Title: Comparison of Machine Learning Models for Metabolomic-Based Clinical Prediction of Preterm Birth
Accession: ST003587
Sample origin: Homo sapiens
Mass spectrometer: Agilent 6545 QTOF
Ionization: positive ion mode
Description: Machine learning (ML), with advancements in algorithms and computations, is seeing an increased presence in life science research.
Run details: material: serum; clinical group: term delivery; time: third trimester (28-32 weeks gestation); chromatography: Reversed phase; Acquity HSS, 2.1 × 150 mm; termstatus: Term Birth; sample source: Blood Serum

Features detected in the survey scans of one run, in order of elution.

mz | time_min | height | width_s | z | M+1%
561.412 | 12.74 | 2.9e2 | 3 | - | -
311.145 | 12.76 | 3.2e2 | 5 | - | -
90.976 | 12.76 | 3.0e2 | 4 | - | -
437.193 | 12.78 | 3.0e2 | 3 | - | -
431.383 | 12.79 | 7.3e2 | 5 | - | -
243.885 | 12.79 | 3.1e2 | 4 | - | -
408.307 | 12.80 | 1.3e3 | 4 | 1 | 27
430.912 | 12.85 | 5.0e2 | 114 | - | -
123.964 | 12.87 | 2.8e2 | 2 | - | -
369.296 | 12.87 | 3.4e2 | 3 | - | -
469.387 | 12.88 | 5.4e2 | 4 | - | -
492.372 | 12.88 | 3.5e2 | 2 | - | -
552.634 | 12.90 | 6.5e2 | 9 | - | -
254.247 | 12.91 | 3.1e2 | 5 | - | -
431.383 | 12.93 | 1.2e3 | 2 | - | -
708.509 | 12.93 | 2.8e2 | 2 | - | -
395.219 | 12.95 | 1.6e3 | 8 | 1 | 26
424.281 | 12.95 | 5.7e2 | 4 | - | -
491.369 | 12.95 | 1.5e3 | 4 | 1 | 34
535.332 | 12.95 | 3.4e2 | 1 | - | -
583.393 | 12.96 | 1.0e3 | 3 | 1 | 32
513.351 | 12.96 | 9.4e2 | 3 | - | -
266.173 | 12.96 | 8.8e2 | 5 | - | -
537.411 | 12.96 | 7.9e2 | 3 | - | -
250.177 | 12.96 | 7.5e2 | 5 | - | -
476.295 | 12.96 | 5.0e2 | 3 | - | -
362.926 | 12.96 | 4.4e2 | 14 | - | -
493.324 | 12.96 | 3.4e2 | 3 | - | -
605.375 | 12.96 | 3.2e2 | 2 | - | -
107.966 | 12.97 | 6.1e2 | 26 | - | -
489.354 | 12.97 | 5.9e2 | 4 | - | -
294.938 | 12.97 | 5.8e2 | 27 | - | -
559.393 | 12.97 | 5.2e2 | 2 | - | -
218.920 | 12.97 | 3.2e2 | 11 | - | -
685.433 | 12.97 | 3.1e2 | 6 | - | -
607.391 | 12.97 | 1.4e3 | 3 | - | -
216.923 | 12.97 | 8.3e2 | 29 | - | -
243.941 | 12.97 | 7.8e2 | 21 | - | -
511.336 | 12.97 | 4.7e2 | 2 | - | -
449.140 | 12.97 | 4.4e2 | 3 | - | -
537.352 | 12.97 | 3.1e2 | 2 | - | -
541.384 | 12.97 | 2.8e2 | 3 | - | -
140.068 | 12.98 | 9.5e2 | 5 | - | -
515.370 | 12.98 | 7.1e2 | 4 | - | -
437.191 | 12.98 | 6.3e2 | 7 | - | -
441.296 | 12.98 | 3.9e2 | 5 | - | -
343.221 | 12.98 | 2.8e2 | 3 | - | -
586.503 | 12.99 | 3.5e2 | 3 | - | -
539.366 | 12.99 | 2.8e2 | 2 | - | -
354.193 | 13.00 | 3.7e2 | 6 | - | -
406.328 | 13.03 | 1.3e3 | 9 | - | -
397.215 | 13.03 | 5.7e2 | 9 | - | -
352.896 | 13.04 | 3.7e2 | 10 | - | -
407.331 | 13.04 | 3.4e2 | 7 | - | -
514.445 | 13.04 | 3.4e2 | 8 | - | -
98.961 | 13.06 | 5.1e2 | 5 | - | -
708.509 | 13.06 | 4.2e2 | 16 | - | -
130.159 | 13.06 | 3.7e2 | 9 | - | -
145.955 | 13.07 | 4.6e2 | 5 | - | -
460.268 | 13.07 | 4.7e2 | 22 | - | -
90.507 | 13.07 | 3.5e2 | 2 | - | -
140.995 | 13.08 | 4.4e2 | 3 | - | -
139.987 | 13.08 | 4.3e2 | 4 | - | -
429.404 | 13.08 | 3.2e2 | 3 | - | -
339.182 | 13.11 | 6.3e2 | 5 | - | -
437.192 | 13.12 | 3.8e2 | 4 | - | -
492.372 | 13.12 | 3.4e2 | 2 | - | -
513.352 | 13.12 | 3.0e2 | 2 | - | -
585.409 | 13.13 | 7.0e2 | 3 | 1 | 35
140.068 | 13.13 | 6.4e2 | 3 | - | -
407.169 | 13.13 | 4.9e2 | 4 | - | -
535.395 | 13.13 | 3.4e2 | 2 | - | -
266.173 | 13.13 | 3.4e2 | 4 | - | -
382.204 | 13.13 | 6.2e2 | 5 | - | -
586.501 | 13.14 | 4.3e2 | 3 | - | -
381.212 | 13.14 | 4.0e2 | 4 | - | -
123.964 | 13.19 | 2.7e2 | 5 | - | -
203.931 | 13.20 | 3.1e2 | 6 | - | -
362.924 | 13.20 | 3.0e2 | 2 | - | -
352.896 | 13.21 | 3.2e2 | 30 | - | -
504.323 | 13.23 | 3.4e2 | 2 | - | -
123.964 | 13.25 | 3.9e2 | 31 | - | -
80.940 | 13.25 | 3.2e2 | 1 | - | -
118.967 | 13.27 | 2.8e2 | 4 | - | -
180.138 | 13.29 | 3.8e2 | 22 | - | -
337.104 | 13.29 | 2.7e2 | 4 | - | -
437.192 | 13.34 | 3.4e2 | 10 | - | -
203.931 | 13.34 | 3.0e2 | 3 | - | -
310.309 | 13.34 | 3.3e2 | 5 | - | -
161.969 | 13.36 | 2.9e2 | 5 | - | -
91.504 | 13.37 | 3.0e2 | 4 | - | -
563.426 | 13.40 | 3.1e2 | 1 | - | -
90.976 | 13.40 | 2.9e2 | 2 | - | -
80.940 | 13.42 | 3.2e2 | 2 | - | -
90.976 | 13.45 | 3.1e2 | 4 | - | -
337.105 | 13.45 | 3.1e2 | 5 | - | -
460.268 | 13.46 | 3.1e2 | 7 | - | -
80.940 | 13.47 | 3.4e2 | 3 | - | -
240.233 | 13.48 | 3.0e2 | 2 | - | -
254.247 | 13.50 | 3.9e2 | 51 | - | -
365.135 | 13.53 | 9.3e2 | 96 | - | -
180.138 | 13.54 | 4.4e2 | 23 | - | -
142.992 | 13.56 | 3.0e2 | 7 | - | -
337.104 | 13.57 | 3.7e2 | 17 | - | -
90.976 | 13.57 | 3.1e2 | 6 | - | -
121.966 | 13.58 | 7.0e2 | 102 | - | -
130.159 | 13.60 | 5.1e2 | 33 | - | -
124.087 | 13.60 | 9.4e2 | 106 | - | -
311.145 | 13.61 | 2.9e2 | 3 | - | -
111.020 | 13.62 | 3.7e2 | 15 | - | -
145.985 | 13.64 | 3.6e2 | 35 | - | -
352.897 | 13.66 | 2.9e2 | 5 | - | -
247.166 | 13.67 | 4.3e2 | 40 | - | -
130.159 | 13.69 | 3.9e2 | 2 | - | -
460.268 | 13.70 | 3.2e2 | 3 | - | -
226.217 | 13.71 | 3.9e2 | 2 | - | -
90.976 | 13.71 | 3.2e2 | 3 | - | -
185.989 | 13.71 | 3.0e2 | 6 | - | -
141.983 | 13.72 | 3.6e2 | 9 | - | -
494.565 | 13.73 | 5.2e2 | 88 | - | -
122.096 | 13.76 | 4.8e2 | 104 | - | -
460.270 | 13.79 | 2.7e2 | 2 | - | -
111.020 | 13.79 | 4.2e2 | 9 | - | -
298.346 | 13.83 | 2.8e2 | 4 | - | -
180.138 | 13.84 | 4.1e2 | 17 | - | -
80.947 | 13.84 | 2.9e2 | 4 | - | -
226.217 | 13.86 | 2.9e2 | 6 | - | -
203.931 | 13.89 | 3.6e2 | 19 | - | -
90.976 | 13.89 | 3.3e2 | 14 | - | -
337.104 | 13.89 | 3.2e2 | 11 | - | -
123.964 | 13.89 | 3.4e2 | 11 | - | -
311.145 | 13.90 | 2.9e2 | 5 | - | -
105.953 | 13.94 | 7.4e2 | 109 | - | -
254.247 | 13.94 | 3.6e2 | 19 | - | -
80.940 | 13.94 | 3.3e2 | 11 | - | -
274.273 | 13.94 | 3.2e2 | 2 | - | -
101.071 | 13.94 | 2.9e2 | 4 | - | -
188.978 | 13.94 | 2.8e2 | 7 | - | -
185.989 | 13.95 | 3.2e2 | 6 | - | -
117.959 | 13.98 | 3.1e2 | 14 | - | -
633.148 | 13.98 | 4.3e2 | 3 | - | -
460.268 | 13.98 | 3.1e2 | 7 | - | -
77.940 | 13.98 | 3.0e2 | 2 | - | -
226.217 | 13.98 | 2.8e2 | 2 | - | -
245.881 | 13.99 | 3.0e2 | 2 | - | -
201.976 | 13.99 | 2.9e2 | 9 | - | -
269.208 | 14.03 | 2.7e2 | 4 | - | -
247.166 | 14.06 | 3.5e2 | 11 | - | -
460.268 | 14.07 | 5.2e2 | 7 | - | -
617.474 | 14.07 | 3.6e2 | 3 | - | -
84.946 | 14.07 | 2.9e2 | 8 | - | -
708.510 | 14.08 | 4.4e2 | 12 | - | -
274.273 | 14.08 | 3.9e2 | 16 | - | -
519.400 | 14.08 | 6.2e2 | 3 | - | -
542.476 | 14.09 | 4.3e2 | 2 | - | -
90.976 | 14.09 | 3.5e2 | 10 | - | -
382.224 | 14.09 | 6.3e2 | 5 | - | -
80.947 | 14.09 | 3.1e2 | 3 | - | -
352.896 | 14.10 | 3.1e2 | 3 | - | -
388.211 | 14.12 | 2.9e2 | 6 | - | -
102.956 | 14.13 | 3.7e2 | 18 | - | -
130.159 | 14.15 | 3.8e2 | 26 | - | -
101.965 | 14.16 | 3.5e2 | 7 | - | -
311.145 | 14.17 | 3.0e2 | 1 | - | -
522.596 | 14.19 | 1.2e3 | 73 | - | -
337.104 | 14.20 | 3.0e2 | 5 | - | -
224.164 | 14.21 | 5.2e2 | 187 | - | -
298.345 | 14.21 | 2.8e2 | 3 | - | -
84.946 | 14.24 | 2.6e2 | 3 | - | -
101.071 | 14.26 | 3.7e2 | 6 | - | -
80.939 | 14.26 | 2.8e2 | 7 | - | -
163.966 | 14.26 | 2.7e2 | 2 | - | -
101.964 | 14.27 | 3.1e2 | 7 | - | -
523.599 | 14.29 | 5.0e2 | 71 | - | -
269.208 | 14.29 | 2.7e2 | 3 | - | -
247.167 | 14.30 | 3.2e2 | 3 | - | -
338.340 | 14.30 | 3.0e2 | 4 | - | -
123.964 | 14.30 | 4.0e2 | 14 | - | -
306.894 | 14.30 | 2.7e2 | 4 | - | -
84.945 | 14.31 | 2.9e2 | 4 | - | -
90.976 | 14.32 | 3.9e2 | 10 | - | -
187.983 | 14.34 | 3.2e2 | 7 | - | -
274.273 | 14.35 | 3.2e2 | 6 | - | -
203.931 | 14.35 | 3.0e2 | 6 | - | -
254.247 | 14.36 | 3.6e2 | 12 | - | -
460.269 | 14.37 | 3.3e2 | 6 | - | -
80.940 | 14.40 | 3.3e2 | 4 | - | -
436.341 | 14.40 | 6.6e2 | 5 | - | -
247.166 | 14.41 | 3.7e2 | 12 | - | -
460.268 | 14.41 | 2.7e2 | 8 | - | -
180.138 | 14.42 | 4.4e2 | 31 | - | -
437.192 | 14.42 | 2.7e2 | 5 | - | -
187.983 | 14.43 | 3.0e2 | 2 | - | -
393.296 | 14.46 | 1.1e3 | 5 | - | -
101.964 | 14.47 | 3.7e2 | 7 | - | -
101.071 | 14.50 | 2.9e2 | 3 | - | -
187.983 | 14.50 | 2.6e2 | 2 | - | -
145.985 | 14.51 | 4.0e2 | 44 | - | -
123.964 | 14.51 | 3.5e2 | 19 | - | -
414.326 | 14.51 | 4.5e2 | 198 | - | -
130.159 | 14.52 | 3.8e2 | 36 | - | -
584.261 | 14.55 | 3.0e2 | 1 | - | -
585.269 | 14.57 | 1.1e3 | 5 | 1 | 34
80.940 | 14.61 | 3.0e2 | 7 | - | -
144.963 | 14.61 | 2.7e2 | 2 | - | -
708.509 | 14.62 | 2.9e2 | 6 | - | -
226.217 | 14.62 | 2.7e2 | 3 | - | -
619.489 | 14.68 | 3.8e2 | 6 | - | -
254.247 | 14.68 | 4.1e2 | 16 | - | -
163.965 | 14.69 | 4.1e2 | 15 | - | -
274.273 | 14.70 | 3.6e2 | 18 | - | -
142.991 | 14.71 | 1.0e3 | 15 | - | -
174.956 | 14.72 | 9.2e2 | 10 | - | -
118.967 | 14.73 | 1.5e3 | 18 | - | -
161.969 | 14.73 | 1.1e3 | 18 | - | -
78.999 | 14.73 | 1.1e3 | 8 | - | -
126.967 | 14.73 | 5.7e2 | 14 | - | -
119.975 | 14.73 | 5.0e2 | 15 | - | -
125.972 | 14.73 | 4.3e2 | 16 | - | -
261.894 | 14.73 | 2.8e2 | 4 | - | -
185.989 | 14.74 | 9.3e2 | 15 | - | -
101.964 | 14.74 | 7.3e2 | 13 | - | -
95.951 | 14.74 | 4.5e2 | 16 | - | -
118.086 | 14.74 | 3.8e2 | 7 | - | -
92.948 | 14.74 | 7.7e2 | 9 | - | -
244.885 | 14.74 | 4.6e2 | 14 | - | -
69.994 | 14.75 | 1.3e3 | 8 | - | -
245.880 | 14.75 | 1.1e3 | 13 | - | -
93.956 | 14.75 | 9.3e2 | 20 | - | -
252.973 | 14.75 | 5.2e2 | 27 | - | -
162.945 | 14.75 | 4.3e2 | 11 | - | -
74.938 | 14.75 | 3.0e2 | 4 | - | -
117.979 | 14.76 | 1.2e3 | 15 | - | -
92.503 | 14.76 | 1.0e3 | 9 | - | -
133.930 | 14.76 | 9.8e2 | 8 | - | -
135.926 | 14.76 | 6.9e2 | 8 | - | -
147.952 | 14.76 | 5.0e2 | 18 | - | -
100.075 | 14.76 | 4.5e2 | 9 | - | -
119.957 | 14.76 | 4.1e2 | 4 | - | -
92.006 | 14.76 | 9.4e2 | 8 | - | -
77.940 | 14.76 | 9.2e2 | 11 | - | -
102.956 | 14.76 | 6.2e2 | 13 | - | -
112.018 | 14.76 | 6.1e2 | 7 | - | -
176.953 | 14.76 | 5.9e2 | 11 | - | -
138.980 | 14.76 | 3.2e2 | 4 | - | -
111.020 | 14.77 | 1.1e3 | 13 | - | -
286.906 | 14.77 | 7.2e2 | 14 | - | -
70.991 | 14.77 | 6.2e2 | 6 | - | -
178.959 | 14.77 | 3.9e2 | 11 | - | -
156.990 | 14.77 | 3.6e2 | 5 | - | -
146.955 | 14.77 | 3.0e2 | 5 | - | -
91.008 | 14.77 | 1.6e3 | 7 | - | -
160.949 | 14.77 | 1.1e3 | 10 | - | -
141.983 | 14.77 | 9.6e2 | 15 | - | -
84.945 | 14.78 | 6.0e2 | 13 | - | -
79.997 | 14.78 | 4.3e2 | 6 | - | -
93.503 | 14.78 | 3.9e2 | 6 | - | -
116.952 | 14.78 | 7.2e2 | 15 | - | -
80.940 | 14.78 | 3.0e2 | 1 | - | -
163.075 | 14.79 | 3.1e2 | 4 | - | -
281.247 | 14.81 | 5.0e2 | 8 | - | -
423.250 | 14.82 | 4.3e2 | 20 | - | -
299.258 | 14.83 | 3.6e2 | 4 | - | -
619.489 | 14.90 | 3.7e2 | 10 | - | -
653.426 | 14.93 | 4.0e2 | 11 | - | -
118.122 | 15.03 | 3.3e2 | 2 | - | -
430.912 | 15.04 | 3.3e2 | 4 | - | -
140.995 | 15.05 | 1.2e3 | 2 | - | -
959.962 | 15.14 | 5.9e2 | 14 | - | -
943.987 | 15.24 | 3.7e2 | 16 | - | -
925.014 | 15.73 | 3.1e2 | 3 | - | -
959.961 | 15.87 | 3.3e2 | 32 | - | -
959.961 | 16.09 | 3.4e2 | 1 | - | -
925.014 | 16.13 | 2.9e2 | 8 | - | -
959.961 | 16.20 | 3.1e2 | 6 | - | -
430.912 | 16.36 | 3.2e2 | 3 | - | -
925.013 | 16.54 | 2.8e2 | 4 | - | -
943.988 | 16.55 | 3.5e2 | 77 | - | -
959.961 | 16.65 | 3.2e2 | 19 | - | -
959.962 | 16.76 | 2.8e2 | 9 | - | -
943.988 | 16.87 | 3.2e2 | 19 | - | -
959.961 | 16.90 | 2.8e2 | 2 | - | -
925.015 | 16.91 | 2.6e2 | 5 | - | -
959.960 | 16.99 | 2.8e2 | 3 | - | -
943.988 | 17.17 | 3.5e2 | 14 | - | -
925.015 | 17.32 | 3.5e2 | 4 | - | -
925.013 | 17.38 | 3.0e2 | 3 | - | -
925.014 | 17.52 | 3.5e2 | 12 | - | -
959.961 | 17.57 | 3.3e2 | 26 | - | -
430.913 | 17.64 | 3.0e2 | 8 | - | -
925.014 | 17.84 | 3.1e2 | 6 | - | -
925.013 | 17.95 | 2.8e2 | 2 | - | -
959.961 | 17.97 | 2.8e2 | 6 | - | -
925.014 | 18.02 | 2.9e2 | 2 | - | -
925.013 | 18.14 | 2.9e2 | 11 | - | -
959.962 | 18.19 | 3.4e2 | 10 | - | -
943.987 | 18.21 | 3.6e2 | 64 | - | -
959.960 | 18.30 | 2.9e2 | 5 | - | -
430.913 | 18.39 | 2.7e2 | 3 | - | -
925.013 | 18.41 | 3.1e2 | 7 | - | -
925.013 | 18.56 | 2.8e2 | 4 | - | -
943.987 | 18.60 | 3.5e2 | 27 | - | -
959.961 | 18.71 | 3.1e2 | 6 | - | -
925.013 | 18.79 | 2.9e2 | 6 | - | -
